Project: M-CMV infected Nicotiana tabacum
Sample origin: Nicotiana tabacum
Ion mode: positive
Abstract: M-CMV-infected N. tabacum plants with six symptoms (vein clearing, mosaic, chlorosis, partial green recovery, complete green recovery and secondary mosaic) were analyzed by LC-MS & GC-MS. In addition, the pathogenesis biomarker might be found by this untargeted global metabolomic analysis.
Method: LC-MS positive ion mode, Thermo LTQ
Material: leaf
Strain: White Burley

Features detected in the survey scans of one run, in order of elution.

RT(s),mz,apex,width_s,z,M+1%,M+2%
314,323.4,1.1e6,2,-,-,-
314,647.3,7.4e5,1,1,43,9
314,377.6,2.0e5,2,-,-,-
314,322.4,1.3e5,2,-,-,-
314,376.4,8.4e4,3,-,-,-
315,346.4,1.1e6,2,1,25,5
315,669.4,4.3e5,1,1,37,-
315,345.5,2.5e5,4,-,-,-
315,646.3,2.3e5,2,-,-,-
315,683.3,1.5e5,2,1,46,13
315,661.4,1.4e5,3,1,41,-
315,668.4,1.3e5,2,-,-,-
315,296.2,2.0e5,1,1,22,-
315,235.2,1.1e5,2,-,-,-
316,340.3,6.6e5,2,1,23,-
316,701.5,2.5e5,2,1,35,12
316,696.1,1.5e5,3,-,-,-
316,384.2,3.0e5,3,1,25,5
316,696.6,1.3e5,3,-,-,-
316,671.5,1.1e5,2,1,44,21
316,675.1,8.9e4,2,-,-,-
316,666.4,8.5e4,2,1,61,-
317,338.5,7.7e5,4,1,35,-
317,249.3,1.3e5,2,1,21,-
317,355.2,1.3e5,3,-,-,-
317,675.4,1.5e5,3,1,66,19
318,365.2,4.4e5,2,1,24,6
318,697.2,1.8e5,3,1,46,-
318,706.9,1.1e5,2,1,37,20
318,389.4,7.3e4,3,1,31,-
318,360.3,7.8e5,3,1,28,-
318,95.9,3.5e5,3,-,-,-
319,279.1,5.1e6,3,1,17,2
319,579.0,1.3e6,3,1,31,8
319,301.3,1.1e6,3,1,16,-
319,295.7,8.0e5,2,-,-,-
319,578.3,2.7e5,2,-,-,-
319,509.5,1.9e5,2,1,23,9
319,504.2,1.8e5,1,1,29,-
319,297.0,1.2e5,3,-,-,-
319,294.2,7.5e4,2,-,-,-
320,293.3,7.9e4,3,-,-,-
321,289.3,1.3e5,2,-,-,-
321,271.3,1.1e5,2,-,-,-
321,329.5,8.4e4,4,-,-,-
322,399.3,1.4e5,3,-,-,-
323,404.2,1.1e5,2,1,27,-
323,288.4,1.1e5,2,-,-,-
324,699.6,2.7e5,2,-,-,-
324,694.2,1.7e5,2,1,28,-
324,310.2,7.5e4,2,1,33,-
324,295.3,9.5e4,3,-,-,-
324,289.2,3.1e6,2,-,-,-
324,290.2,1.2e6,2,1,17,2
324,635.2,1.0e6,1,1,46,10
324,303.4,3.1e5,3,-,-,-
324,559.6,2.1e5,1,1,40,-
324,880.2,1.2e5,3,1,88,22
324,931.9,1.2e5,4,-,-,-
325,329.4,1.2e6,2,1,24,3
325,271.3,8.7e5,2,1,26,10
325,324.2,2.1e6,2,1,19,3
325,323.6,5.9e5,3,-,-,-
325,634.3,1.4e5,2,-,-,-
326,304.1,1.6e6,2,1,18,23
326,309.4,1.7e5,2,-,-,-
326,287.1,1.3e5,2,-,-,-
326,95.5,9.6e4,5,-,-,-
327,937.8,9.5e5,4,1,48,16
327,537.5,7.8e4,2,1,25,11
328,932.5,3.5e5,6,1,43,14
328,268.2,1.1e5,2,-,-,-
328,316.3,1.0e5,4,-,-,-
329,324.2,2.0e5,2,1,30,-
329,323.5,1.0e5,2,-,-,-
329,289.3,1.3e6,2,1,24,3
329,306.1,8.3e5,2,1,20,-
329,329.4,7.6e5,2,1,23,4
329,635.4,6.1e5,2,1,59,15
329,271.3,5.7e5,2,1,21,4
329,634.7,2.3e5,1,-,-,-
329,305.4,1.2e5,2,-,-,-
329,559.6,1.1e5,2,-,-,-
329,793.8,7.4e4,6,-,-,-
330,799.8,7.5e5,4,1,46,13
330,794.4,4.4e5,4,1,63,13
331,318.3,7.3e4,5,-,-,-
331,379.2,2.7e5,2,1,28,-
332,324.1,1.7e5,2,1,20,13
332,423.3,1.5e5,3,1,39,8
333,769.8,1.5e6,3,1,48,12
333,764.3,1.7e6,3,1,40,12
335,95.5,9.1e4,9,-,-,-
336,885.7,5.1e5,8,1,60,24
336,96.1,3.3e5,14,-,-,-
336,758.2,8.2e4,3,-,-,-
336,699.7,1.6e5,21,-,-,-
336,332.2,2.1e5,2,1,24,-
337,907.7,2.6e5,4,1,52,-
337,893.7,1.3e5,4,1,61,23
337,721.8,7.4e4,4,1,52,-
339,959.8,2.5e6,3,1,55,17
339,954.5,1.0e6,3,1,49,15
340,953.9,2.1e5,3,-,-,-
340,444.3,2.1e5,3,1,32,6
340,536.2,2.1e5,3,1,48,-
341,797.8,1.8e5,3,1,45,17
341,792.5,8.4e4,4,1,47,-
343,907.7,8.9e4,6,-,-,-
343,871.8,7.6e5,14,1,59,20
343,893.7,1.5e5,5,1,55,-
344,306.1,2.7e5,2,1,18,5
344,701.6,1.5e5,20,-,-,-
344,256.4,8.3e4,2,-,-,-
344,684.2,1.3e5,5,1,68,-
346,630.5,1.9e5,4,1,43,11
346,635.7,9.8e4,3,1,49,-
347,348.2,7.0e5,2,1,20,5
347,353.4,4.6e5,2,1,20,2
347,683.0,2.7e5,2,-,-,-
349,779.8,8.9e4,5,1,55,28
350,880.4,7.6e4,7,1,59,-
351,756.7,1.2e5,4,1,53,16
351,771.7,7.6e5,4,1,44,14
351,766.4,6.5e5,2,1,45,12
351,782.7,1.6e5,3,1,45,15
352,429.6,1.0e5,3,1,28,11
353,700.6,3.0e5,19,-,-,-
353,775.8,1.5e5,4,1,57,28
354,880.1,7.4e4,19,-,-,-
357,95.6,7.9e4,4,-,-,-
357,663.6,1.6e5,4,1,48,22
358,680.3,2.2e5,4,1,50,15
358,939.9,1.4e5,2,1,49,24
358,961.8,8.8e4,3,1,61,-
360,792.4,3.3e6,3,1,47,13
360,613.8,1.6e5,2,1,45,13
360,391.2,2.5e5,2,1,23,10
361,797.8,1.7e6,5,1,49,14
361,388.1,1.3e5,2,1,16,-
362,770.5,1.4e5,3,1,45,17
362,376.3,1.0e6,2,1,22,4
362,739.1,4.1e5,2,1,34,11
362,714.4,3.2e5,3,1,37,15
362,381.5,2.6e5,2,1,23,-
362,737.9,1.2e5,2,-,-,-
363,775.8,2.2e5,4,1,56,16
363,736.8,1.4e5,3,-,-,-
364,796.4,3.0e5,4,-,-,-
364,602.4,2.2e5,3,1,40,11
364,801.8,7.8e5,4,-,-,-
365,699.8,7.7e4,6,-,-,-
366,95.9,2.1e5,3,-,-,-
366,965.9,9.9e4,2,1,38,-
366,802.8,4.2e5,5,-,-,-
366,410.7,3.3e5,4,-,-,-
367,805.9,9.9e6,3,1,21,6
367,395.3,7.1e6,3,1,24,4
367,811.2,4.4e6,2,1,45,13
367,810.4,8.4e5,1,-,-,-
367,411.2,5.3e5,3,-,-,-
367,417.5,4.8e5,3,1,29,5
367,412.1,4.2e5,4,1,34,9
367,826.9,2.1e5,2,1,40,15
367,410.1,1.8e5,4,-,-,-
367,814.2,1.1e5,2,-,-,-
367,807.3,1.3e6,4,1,47,-
367,411.8,1.2e6,4,1,13,3
367,714.4,1.9e5,3,1,35,-
367,826.1,1.1e5,3,-,-,-
369,965.9,1.3e5,4,1,54,25
369,700.5,1.9e5,10,1,39,-
370,589.7,1.6e5,3,1,35,22
370,611.4,1.6e5,6,1,62,21
370,586.3,7.9e4,5,1,39,-
371,610.4,3.8e5,6,-,-,-
371,96.0,1.8e5,6,-,-,-
373,931.8,1.1e5,2,1,49,22
374,699.8,7.2e4,9,-,-,-
375,742.4,9.3e4,4,1,44,21
375,768.4,5.8e5,5,1,53,14
375,773.8,2.3e5,4,1,52,18
375,160.9,1.3e5,14,-,-,-
376,880.2,1.1e5,16,-,-,-
376,767.8,1.4e5,4,-,-,-
376,780.7,1.7e5,3,1,50,19
377,186.9,1.1e5,5,-,-,-
379,95.6,2.7e5,7,-,-,-
380,198.9,1.1e5,20,-,-,-
381,96.7,2.7e6,18,1,4,-
381,93.0,1.0e5,13,-,-,-
381,96.0,8.1e5,3,-,-,-
385,195.9,3.0e5,21,1,22,-
385,304.1,1.0e5,44,-,-,-
386,195.2,8.6e4,21,-,-,-
387,95.9,5.2e5,7,-,-,-
387,198.0,1.2e5,27,-,-,-
387,105.8,9.4e4,17,-,-,-
398,95.9,1.9e5,3,-,-,-
401,95.6,7.5e4,3,-,-,-
